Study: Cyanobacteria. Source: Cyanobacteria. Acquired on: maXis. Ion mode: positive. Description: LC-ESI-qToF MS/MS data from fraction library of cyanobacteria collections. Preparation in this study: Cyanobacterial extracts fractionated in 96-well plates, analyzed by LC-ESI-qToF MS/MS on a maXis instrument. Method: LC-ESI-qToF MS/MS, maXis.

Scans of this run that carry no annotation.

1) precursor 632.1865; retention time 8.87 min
<peaks>
87.9335 ... 407
115.0740 ... 444
186.1508 ... 422
254.9729 ... 370
267.1139 ... 355
286.1477 ... 400
295.1971 ... 666
301.2029 ... 548
314.1956 ... 577
329.1778 ... 422
352.0803 ... 437
409.2200 ... 415
438.6747 ... 363
501.2116 ... 407
544.0812 ... 466
545.0792 ... 363
551.4371 ... 977
559.1186 ... 503
628.8903 ... 385
629.2411 ... 999
629.3828 ... 370
630.4225 ... 444
</peaks>

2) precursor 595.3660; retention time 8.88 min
<peaks>
295.2048 ... 197
408.2435 ... 164
420.2133 ... 161
421.2385 ... 644
422.2397 ... 297
465.2236 ... 308
476.2554 ... 178
493.2623 ... 416
494.2591 ... 353
495.2536 ... 208
507.2703 ... 219
508.2773 ... 733
509.2845 ... 536
521.2917 ... 405
522.2856 ... 172
551.4255 ... 408
566.2850 ... 319
567.2935 ... 999
568.2925 ... 694
579.3003 ... 167
593.2815 ... 730
593.3726 ... 264
</peaks>

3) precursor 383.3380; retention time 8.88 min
<peaks>
120.0911 ... 259
135.1136 ... 247
140.9873 ... 277
151.1483 ... 234
172.1129 ... 247
196.1685 ... 259
271.2014 ... 253
273.2603 ... 253
285.1550 ... 253
291.2772 ... 253
295.1919 ... 999
309.2950 ... 247
313.2144 ... 394
314.1052 ... 290
317.1601 ... 345
323.0889 ... 247
332.2210 ... 271
343.2554 ... 271
346.2634 ... 308
360.2441 ... 247
381.2038 ... 259
381.3294 ... 530
</peaks>

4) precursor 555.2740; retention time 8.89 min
<peaks>
145.0644 ... 88
153.9135 ... 78
226.1425 ... 92
239.9466 ... 88
259.2102 ... 85
301.2088 ... 166
302.2167 ... 95
310.1181 ... 81
341.6827 ... 109
451.2936 ... 87
464.2133 ... 124
480.2701 ... 83
490.2879 ... 83
496.2374 ... 81
508.2810 ... 103
509.2343 ... 80
523.2881 ... 83
537.2318 ... 200
552.2635 ... 999
552.3740 ... 102
553.2697 ... 351
553.5911 ... 92
</peaks>

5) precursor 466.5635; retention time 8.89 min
<peaks>
101.8880 ... 683
137.0592 ... 718
233.1453 ... 771
259.1397 ... 666
312.1858 ... 718
328.2644 ... 683
330.0843 ... 666
340.6975 ... 911
352.2664 ... 666
357.2347 ... 876
362.9471 ... 999
377.7108 ... 771
385.2244 ... 683
388.2694 ... 736
421.2189 ... 771
425.3381 ... 788
429.2628 ... 788
437.4868 ... 788
443.1623 ... 806
448.1198 ... 788
461.2069 ... 718
464.2937 ... 999
</peaks>

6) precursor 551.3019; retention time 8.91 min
<peaks>
420.2306 ... 274
434.2432 ... 269
435.2548 ... 861
436.2598 ... 245
449.1965 ... 592
450.2011 ... 253
463.2096 ... 999
464.2185 ... 386
477.2211 ... 310
478.2299 ... 396
479.2486 ... 209
489.5039 ... 159
503.2443 ... 190
504.2520 ... 245
507.2723 ... 905
508.2759 ... 336
509.2761 ... 188
521.2578 ... 477
522.2219 ... 407
523.2807 ... 164
549.2744 ... 404
549.3928 ... 209
</peaks>

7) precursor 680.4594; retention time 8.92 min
<peaks>
118.9901 ... 494
166.1267 ... 515
167.0720 ... 535
187.0423 ... 494
189.1276 ... 484
236.1544 ... 575
253.1241 ... 535
292.1985 ... 565
301.1763 ... 474
321.1744 ... 767
363.9489 ... 545
371.1717 ... 555
386.1704 ... 575
520.3578 ... 484
593.2635 ... 918
605.8624 ... 545
607.2824 ... 999
621.2788 ... 706
650.4080 ... 565
652.3635 ... 494
677.2449 ... 494
677.4803 ... 636
</peaks>

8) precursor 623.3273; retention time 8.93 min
<peaks>
452.2211 ... 604
461.2347 ... 385
472.2277 ... 363
477.2251 ... 545
485.2341 ... 646
486.2231 ... 727
499.2159 ... 401
503.2444 ... 689
504.2556 ... 411
515.2396 ... 753
516.2450 ... 417
531.2332 ... 684
532.2427 ... 737
533.2522 ... 492
537.2092 ... 401
550.2571 ... 705
551.2605 ... 999
559.2314 ... 646
560.2275 ... 615
591.3917 ... 401
605.2777 ... 449
621.3907 ... 556
</peaks>

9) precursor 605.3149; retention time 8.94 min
<peaks>
136.0780 ... 364
140.1453 ... 372
147.0805 ... 442
158.9595 ... 380
246.1400 ... 434
288.9288 ... 449
299.2665 ... 473
313.1931 ... 395
459.2143 ... 403
475.2180 ... 527
518.2348 ... 380
531.2369 ... 999
532.2462 ... 511
533.2481 ... 837
534.2623 ... 821
535.2966 ... 411
548.2315 ... 511
550.2531 ... 465
559.3389 ... 372
588.4936 ... 418
602.3037 ... 380
603.3969 ... 666
</peaks>

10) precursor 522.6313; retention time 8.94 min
<peaks>
133.0720 ... 865
138.0983 ... 701
193.0981 ... 790
209.1232 ... 656
210.0971 ... 671
217.2037 ... 970
270.3064 ... 656
313.2917 ... 880
317.3346 ... 776
328.1931 ... 910
333.1693 ... 821
364.3219 ... 895
371.1994 ... 642
386.2182 ... 701
407.2198 ... 656
430.9080 ... 701
435.2122 ... 999
436.2270 ... 776
450.2361 ... 850
451.2304 ... 701
480.2364 ... 671
505.2569 ... 761
</peaks>

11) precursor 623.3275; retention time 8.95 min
<peaks>
252.2277 ... 386
293.2809 ... 319
459.2274 ... 315
460.2191 ... 365
477.2625 ... 327
485.2329 ... 386
487.2507 ... 332
503.2364 ... 457
504.2229 ... 323
505.2512 ... 403
522.2181 ... 306
531.2389 ... 999
550.2479 ... 445
551.2693 ... 588
555.2344 ... 411
559.2333 ... 541
560.2353 ... 315
591.3996 ... 562
605.2736 ... 806
606.2728 ... 311
620.2581 ... 302
621.4000 ... 390
</peaks>

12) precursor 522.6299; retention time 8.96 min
<peaks>
135.0863 ... 669
220.9686 ... 395
239.1557 ... 354
241.1498 ... 347
248.2148 ... 371
276.2037 ... 411
356.1819 ... 363
364.7098 ... 354
370.2723 ... 379
371.9823 ... 459
435.2160 ... 838
436.2084 ... 620
450.2435 ... 516
478.2714 ... 387
478.3415 ... 403
501.2080 ... 395
504.3943 ... 354
504.4346 ... 467
511.7739 ... 363
519.2886 ... 354
520.3763 ... 999
520.6137 ... 354
</peaks>

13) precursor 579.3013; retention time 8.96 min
<peaks>
422.2472 ... 199
477.2328 ... 245
487.2113 ... 467
488.2180 ... 236
489.2238 ... 215
492.2639 ... 181
501.2260 ... 999
502.2288 ... 551
515.3663 ... 206
519.2354 ... 236
520.2366 ... 186
521.2520 ... 218
533.2449 ... 331
534.2552 ... 218
535.2629 ... 202
549.2535 ... 530
550.2504 ... 279
551.2601 ... 528
553.2753 ... 188
561.2415 ... 199
562.2363 ... 252
564.2737 ... 215
</peaks>

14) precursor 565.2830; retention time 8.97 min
<peaks>
132.0342 ... 84
177.1684 ... 117
209.1156 ... 96
253.1208 ... 84
254.1375 ... 89
388.2943 ... 95
390.1318 ... 84
395.2042 ... 129
401.2960 ... 115
421.2227 ... 91
444.3502 ... 95
492.2088 ... 117
518.2324 ... 86
520.2551 ... 86
520.5956 ... 89
537.2960 ... 95
538.2912 ... 113
545.3729 ... 89
547.2686 ... 653
548.2699 ... 239
563.3900 ... 124
565.2781 ... 999
</peaks>

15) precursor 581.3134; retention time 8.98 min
<peaks>
449.2352 ... 174
476.2222 ... 301
477.2222 ... 159
478.2346 ... 156
479.2440 ... 114
487.2105 ... 127
488.2162 ... 174
493.2277 ... 157
501.2297 ... 572
502.2337 ... 153
503.2372 ... 180
519.2385 ... 160
521.2455 ... 267
522.2527 ... 153
533.2573 ... 174
549.2515 ... 999
550.2490 ... 667
551.2581 ... 193
552.2664 ... 156
553.2752 ... 198
561.2579 ... 196
579.2576 ... 676
</peaks>

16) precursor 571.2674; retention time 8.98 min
<peaks>
158.9545 ... 231
189.0816 ... 251
197.0872 ... 246
219.1617 ... 221
273.1822 ... 522
297.0570 ... 285
441.2050 ... 221
471.1862 ... 251
483.1754 ... 384
484.1862 ... 226
487.3589 ... 226
495.8134 ... 330
497.1962 ... 231
498.2032 ... 999
499.2037 ... 399
505.1857 ... 221
509.2308 ... 315
531.2571 ... 236
538.7745 ... 231
569.3004 ... 453
569.3802 ... 325
569.4234 ... 226
</peaks>

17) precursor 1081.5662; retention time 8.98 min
<peaks>
515.2451 ... 29
533.2540 ... 505
534.2570 ... 289
535.2704 ... 999
536.2723 ... 470
537.2778 ... 104
549.2443 ... 39
550.2568 ... 28
</peaks>

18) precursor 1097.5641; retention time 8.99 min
<peaks>
345.2135 ... 59
498.2093 ... 59
503.2310 ... 60
521.2669 ... 65
533.2560 ... 306
534.2559 ... 118
535.2675 ... 522
536.2779 ... 265
537.2755 ... 92
549.2521 ... 999
549.3281 ... 61
550.2493 ... 556
551.2501 ... 90
552.2402 ... 63
557.2359 ... 80
557.2686 ... 62
558.2473 ... 72
565.2838 ... 181
566.2910 ... 91
571.2354 ... 213
601.2549 ... 67
1094.6520 ... 75
</peaks>

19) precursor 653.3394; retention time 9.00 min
<peaks>
465.2263 ... 120
479.2440 ... 621
480.2450 ... 188
491.2076 ... 163
493.2588 ... 245
494.2597 ... 191
503.2411 ... 134
520.2429 ... 112
523.2334 ... 254
524.2363 ... 108
525.2447 ... 98
537.2500 ... 670
538.2568 ... 172
547.2276 ... 409
548.2343 ... 111
551.2626 ... 571
552.2712 ... 999
553.2726 ... 635
554.2719 ... 174
565.2253 ... 88
579.2640 ... 191
580.2570 ... 87
</peaks>

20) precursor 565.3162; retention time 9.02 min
<peaks>
284.2964 ... 689
285.3018 ... 223
425.2366 ... 207
434.2429 ... 247
435.2679 ... 211
442.0287 ... 259
447.2182 ... 538
449.2405 ... 474
477.2302 ... 358
491.2635 ... 346
494.2917 ... 227
506.2267 ... 231
508.3305 ... 223
512.3815 ... 215
533.2536 ... 999
534.2589 ... 569
537.2799 ... 390
538.2811 ... 374
547.2676 ... 259
549.2475 ... 255
563.3515 ... 314
563.3817 ... 307
</peaks>

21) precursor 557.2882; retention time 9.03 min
<peaks>
165.0948 ... 615
240.9222 ... 394
299.1252 ... 434
376.3242 ... 484
380.9675 ... 515
411.3163 ... 454
424.8957 ... 414
426.6903 ... 464
443.1380 ... 464
452.2039 ... 999
485.2692 ... 383
511.2105 ... 464
513.2626 ... 404
514.2524 ... 414
515.2548 ... 424
520.1226 ... 474
527.3325 ... 414
537.2227 ... 484
538.2360 ... 404
554.3517 ... 494
555.2336 ... 414
555.3098 ... 535
</peaks>

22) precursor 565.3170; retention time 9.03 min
<peaks>
284.2916 ... 455
285.2940 ... 138
423.2526 ... 114
434.2436 ... 170
447.2190 ... 290
449.2307 ... 257
450.2353 ... 348
460.2193 ... 368
461.2297 ... 359
462.2408 ... 207
477.2318 ... 328
478.2381 ... 111
487.2410 ... 111
522.2642 ... 175
533.2570 ... 999
534.2571 ... 403
535.2545 ... 126
536.2300 ... 173
537.2823 ... 222
538.2859 ... 204
547.2623 ... 357
563.4018 ... 152
</peaks>

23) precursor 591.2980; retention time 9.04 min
<peaks>
210.1143 ... 338
306.2732 ... 724
357.1774 ... 301
420.2033 ... 317
430.2219 ... 307
457.2074 ... 360
460.2193 ... 354
462.1339 ... 312
474.2248 ... 328
487.2423 ... 592
491.1882 ... 328
503.2589 ... 344
508.2785 ... 317
521.3034 ... 381
531.2409 ... 899
532.2327 ... 999
547.2712 ... 375
563.2698 ... 513
567.2903 ... 349
589.3367 ... 396
589.3842 ... 412
589.4501 ... 492
</peaks>

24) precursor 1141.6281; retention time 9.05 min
<peaks>
533.2488 ... 56
534.2616 ... 49
535.2692 ... 999
536.2709 ... 338
537.2730 ... 77
607.2889 ... 775
608.2932 ... 308
609.2921 ... 121
</peaks>

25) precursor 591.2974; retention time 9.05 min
<peaks>
306.2752 ... 999
431.2034 ... 280
459.2188 ... 275
473.2380 ... 316
476.2165 ... 326
477.2227 ... 377
490.2408 ... 367
503.1978 ... 495
504.2023 ... 306
510.7826 ... 316
519.2892 ... 331
531.2363 ... 887
532.2375 ... 601
533.2464 ... 719
534.2559 ... 286
535.2635 ... 387
551.1968 ... 280
563.2558 ... 454
567.8473 ... 357
573.2170 ... 459
588.2519 ... 342
589.3841 ... 291
</peaks>

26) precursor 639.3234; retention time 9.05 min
<peaks>
465.2234 ... 49
481.2583 ... 50
485.2269 ... 61
493.2546 ... 75
515.2370 ... 75
521.2419 ... 94
522.2544 ... 95
531.2368 ... 227
532.2354 ... 136
547.2338 ... 59
549.2493 ... 320
550.2532 ... 130
551.2524 ... 68
559.2318 ... 269
560.2324 ... 93
565.2426 ... 308
566.2434 ... 68
580.2653 ... 50
591.2555 ... 104
592.2573 ... 61
606.2548 ... 55
637.2999 ... 999
</peaks>

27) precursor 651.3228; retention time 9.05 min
<peaks>
358.2160 ... 92
491.2398 ... 226
492.2429 ... 142
502.2336 ... 165
503.2043 ... 153
519.2455 ... 123
520.0541 ... 88
523.2344 ... 112
535.2324 ... 90
537.2481 ... 117
549.2273 ... 88
550.2559 ... 999
551.2625 ... 388
552.2726 ... 256
553.2811 ... 143
555.2975 ... 90
561.2441 ... 117
562.2441 ... 105
563.2294 ... 256
630.2943 ... 100
649.3530 ... 133
649.4454 ... 152
</peaks>

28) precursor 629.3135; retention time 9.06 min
<peaks>
121.0637 ... 76
143.0961 ... 85
149.0856 ... 74
151.0898 ... 69
271.2574 ... 65
319.1270 ... 66
327.2217 ... 88
332.1937 ... 70
337.2681 ... 67
375.2050 ... 67
400.2739 ... 75
441.8063 ... 70
453.3088 ... 84
498.2058 ... 70
510.1997 ... 101
537.2364 ... 115
539.2398 ... 999
540.2443 ... 365
541.2423 ... 122
567.2820 ... 69
583.2205 ... 70
626.2824 ... 172
</peaks>

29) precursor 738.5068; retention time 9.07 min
<peaks>
146.0419 ... 373
168.9864 ... 265
195.1526 ... 283
212.0863 ... 277
286.1746 ... 337
413.2598 ... 319
440.6651 ... 301
453.3131 ... 265
487.1559 ... 289
524.3502 ... 283
541.2524 ... 289
571.2863 ... 271
647.4882 ... 343
650.4805 ... 313
674.4052 ... 283
679.4708 ... 481
691.9142 ... 307
706.4154 ... 289
708.4406 ... 999
709.4506 ... 572
710.4421 ... 295
735.4662 ... 500
</peaks>

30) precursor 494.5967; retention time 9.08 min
<peaks>
95.0830 ... 563
165.0947 ... 445
169.1029 ... 999
194.1225 ... 354
203.8268 ... 481
226.9486 ... 354
242.2913 ... 663
287.1046 ... 354
288.9169 ... 409
296.1105 ... 354
362.9476 ... 372
380.1869 ... 536
414.5068 ... 481
422.2249 ... 354
432.7920 ... 554
435.2424 ... 381
449.2460 ... 926
452.3518 ... 372
455.2432 ... 400
460.2848 ... 381
460.4513 ... 427
491.4614 ... 418
</peaks>
